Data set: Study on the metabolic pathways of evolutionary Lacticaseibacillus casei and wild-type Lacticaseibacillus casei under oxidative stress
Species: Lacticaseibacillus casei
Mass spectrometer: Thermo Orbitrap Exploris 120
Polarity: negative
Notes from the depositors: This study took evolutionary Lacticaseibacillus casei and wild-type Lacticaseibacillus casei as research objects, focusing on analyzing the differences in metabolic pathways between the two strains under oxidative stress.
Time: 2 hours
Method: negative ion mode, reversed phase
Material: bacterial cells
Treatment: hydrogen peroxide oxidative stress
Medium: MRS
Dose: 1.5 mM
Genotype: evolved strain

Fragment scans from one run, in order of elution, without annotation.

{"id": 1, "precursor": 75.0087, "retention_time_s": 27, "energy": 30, "peakList": {"75.0087": 100,"72.9930": 2}}

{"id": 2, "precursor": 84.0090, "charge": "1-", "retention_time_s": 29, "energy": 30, "peakList": {"84.0091": 100,"40.0192": 84,"57.0346": 13}}

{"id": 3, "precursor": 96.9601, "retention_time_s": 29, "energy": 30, "peakList": {"96.9602": 100,"78.9590": 42}}

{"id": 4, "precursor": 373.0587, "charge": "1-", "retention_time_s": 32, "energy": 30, "peakList": {"158.9786": 100,"259.0787": 44,"114.9887": 20,"130.9837": 14,"231.0836": 12,"174.9563": 5}}

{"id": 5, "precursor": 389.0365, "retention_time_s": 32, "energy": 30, "peakList": {"174.9561": 100,"158.9786": 72,"275.0560": 62,"259.0786": 34,"146.9613": 16,"160.9761": 14,"231.0836": 10,"114.9887": 9,"130.9834": 7,"274.9575": 7,"145.0985": 6,"159.9797": 6}}

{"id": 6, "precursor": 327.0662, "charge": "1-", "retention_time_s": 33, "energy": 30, "peakList": {"259.0785": 100,"231.0836": 40,"158.9785": 15,"174.9560": 8,"213.0728": 6,"259.1397": 6,"145.0982": 4}}

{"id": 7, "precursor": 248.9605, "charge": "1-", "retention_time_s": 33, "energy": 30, "peakList": {"112.9856": 100}}

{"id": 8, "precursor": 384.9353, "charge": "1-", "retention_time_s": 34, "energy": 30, "peakList": {"112.9855": 100,"180.9730": 6}}

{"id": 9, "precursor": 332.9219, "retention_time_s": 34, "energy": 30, "peakList": {"112.9856": 100}}

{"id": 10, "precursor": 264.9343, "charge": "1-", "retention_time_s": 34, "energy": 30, "peakList": {"112.9856": 100}}

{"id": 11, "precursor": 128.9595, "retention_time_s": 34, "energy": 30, "peakList": {"44.9981": 100}}

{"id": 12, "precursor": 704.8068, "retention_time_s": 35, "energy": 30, "peakList": {"112.9855": 100,"248.9603": 43,"180.9729": 33,"213.0855": 9}}

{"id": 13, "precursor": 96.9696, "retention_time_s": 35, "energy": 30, "peakList": {"96.9695": 100,"78.9590": 86}}

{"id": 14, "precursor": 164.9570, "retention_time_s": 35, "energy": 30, "peakList": {"96.9695": 100,"78.9590": 9}}

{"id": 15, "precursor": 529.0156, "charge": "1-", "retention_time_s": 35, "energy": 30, "peakList": {"112.9856": 100,"241.0918": 30,"173.1044": 29,"276.9087": 11,"180.9731": 7,"276.8669": 5,"292.8814": 4}}

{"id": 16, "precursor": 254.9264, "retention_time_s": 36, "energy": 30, "peakList": {"186.9389": 100,"78.9590": 24,"112.9856": 8}}

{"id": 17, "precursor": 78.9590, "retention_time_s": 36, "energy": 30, "peakList": {"78.9590": 100}}

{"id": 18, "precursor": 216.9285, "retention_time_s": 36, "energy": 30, "peakList": {"96.9695": 100,"78.9590": 24,"198.9179": 9}}

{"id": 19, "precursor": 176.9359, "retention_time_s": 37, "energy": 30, "peakList": {"78.9590": 100,"176.9359": 41,"158.9254": 34}}

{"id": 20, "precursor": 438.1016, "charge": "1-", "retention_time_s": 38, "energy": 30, "peakList": {"96.9695": 100,"78.9590": 7}}

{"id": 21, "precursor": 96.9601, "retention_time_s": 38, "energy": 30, "peakList": {"78.9590": 100,"96.9603": 21}}

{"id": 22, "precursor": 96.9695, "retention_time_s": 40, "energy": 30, "peakList": {"96.9695": 100,"78.9590": 85}}

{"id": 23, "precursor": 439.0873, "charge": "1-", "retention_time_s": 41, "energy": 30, "peakList": {"96.9697": 100,"96.9603": 27,"78.9590": 7}}

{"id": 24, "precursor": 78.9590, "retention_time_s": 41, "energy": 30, "peakList": {"78.9590": 100,"78.9190": 1}}

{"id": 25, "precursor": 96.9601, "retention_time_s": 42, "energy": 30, "peakList": {"96.9601": 100,"78.9590": 64}}

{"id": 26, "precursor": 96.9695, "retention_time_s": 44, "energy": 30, "peakList": {"96.9693": 100,"78.9590": 87}}

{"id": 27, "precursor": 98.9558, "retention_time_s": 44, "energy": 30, "peakList": {"98.9560": 100,"80.9632": 3,"71.0138": 2,"55.0189": 1,"78.9590": 1}}

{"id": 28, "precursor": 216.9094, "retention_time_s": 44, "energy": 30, "peakList": {"96.9601": 100,"96.9693": 14}}

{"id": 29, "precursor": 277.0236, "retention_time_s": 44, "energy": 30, "peakList": {"96.9695": 100,"78.9590": 7}}

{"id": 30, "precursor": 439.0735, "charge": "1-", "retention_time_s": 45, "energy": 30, "peakList": {"96.9602": 100,"96.9696": 46}}

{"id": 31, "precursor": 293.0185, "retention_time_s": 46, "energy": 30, "peakList": {"96.9601": 100,"195.0511": 6}}

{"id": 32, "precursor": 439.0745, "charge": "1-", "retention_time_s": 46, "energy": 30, "peakList": {"96.9603": 100,"96.9696": 35}}

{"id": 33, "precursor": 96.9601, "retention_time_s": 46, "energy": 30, "peakList": {"96.9601": 100,"78.9590": 10}}

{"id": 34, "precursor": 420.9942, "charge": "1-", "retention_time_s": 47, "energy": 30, "peakList": {"96.9601": 100,"323.0286": 37,"191.0197": 19,"111.0089": 10,"78.9590": 8,"211.0011": 7}}

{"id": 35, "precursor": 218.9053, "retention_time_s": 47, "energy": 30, "peakList": {"96.9601": 100,"98.9560": 98,"98.9643": 17,"218.9053": 4}}

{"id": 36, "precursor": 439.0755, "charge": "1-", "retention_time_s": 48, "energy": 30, "peakList": {"96.9603": 100,"96.9696": 24,"251.9032": 5,"151.8866": 5}}

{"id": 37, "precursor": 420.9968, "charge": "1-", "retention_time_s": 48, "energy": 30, "peakList": {"96.9601": 100,"323.0286": 37,"191.0197": 19,"111.0088": 10,"78.9590": 7,"211.0013": 6}}

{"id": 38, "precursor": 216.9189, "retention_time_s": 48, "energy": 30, "peakList": {"96.9600": 100}}

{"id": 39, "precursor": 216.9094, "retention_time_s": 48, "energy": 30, "peakList": {"96.9600": 100}}

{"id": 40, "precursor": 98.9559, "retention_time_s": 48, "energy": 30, "peakList": {"98.9560": 100,"80.9632": 1,"71.0138": 1,"55.0188": 1}}

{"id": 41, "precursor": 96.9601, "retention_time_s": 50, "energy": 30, "peakList": {"96.9602": 100,"78.9590": 12}}

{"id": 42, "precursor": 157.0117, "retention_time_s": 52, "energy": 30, "peakList": {"89.0244": 100}}

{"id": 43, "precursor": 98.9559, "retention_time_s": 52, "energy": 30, "peakList": {"98.9560": 100,"80.9633": 2,"71.0138": 2,"55.0189": 2,"78.9591": 1}}

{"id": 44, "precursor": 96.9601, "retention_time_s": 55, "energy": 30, "peakList": {"96.9601": 100,"78.9590": 16}}

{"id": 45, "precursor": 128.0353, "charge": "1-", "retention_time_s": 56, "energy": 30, "peakList": {"128.0353": 100,"128.0100": 1,"128.0601": 1}}

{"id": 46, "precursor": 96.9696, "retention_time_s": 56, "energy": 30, "peakList": {"96.9694": 100,"78.9590": 97}}

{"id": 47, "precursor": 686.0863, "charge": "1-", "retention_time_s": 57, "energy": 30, "peakList": {"211.0012": 100,"362.0505": 40,"323.0286": 35,"78.9590": 15}}

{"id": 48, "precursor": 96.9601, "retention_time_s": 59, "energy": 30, "peakList": {"96.9601": 100,"78.9590": 17}}

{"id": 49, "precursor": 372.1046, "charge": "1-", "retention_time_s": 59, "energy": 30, "peakList": {"128.0352": 100}}

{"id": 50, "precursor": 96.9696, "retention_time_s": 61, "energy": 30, "peakList": {"96.9693": 100,"78.9590": 92}}

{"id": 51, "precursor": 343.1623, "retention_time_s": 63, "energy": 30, "peakList": {"150.0420": 100,"299.1358": 7,"181.0701": 6,"180.0664": 4}}
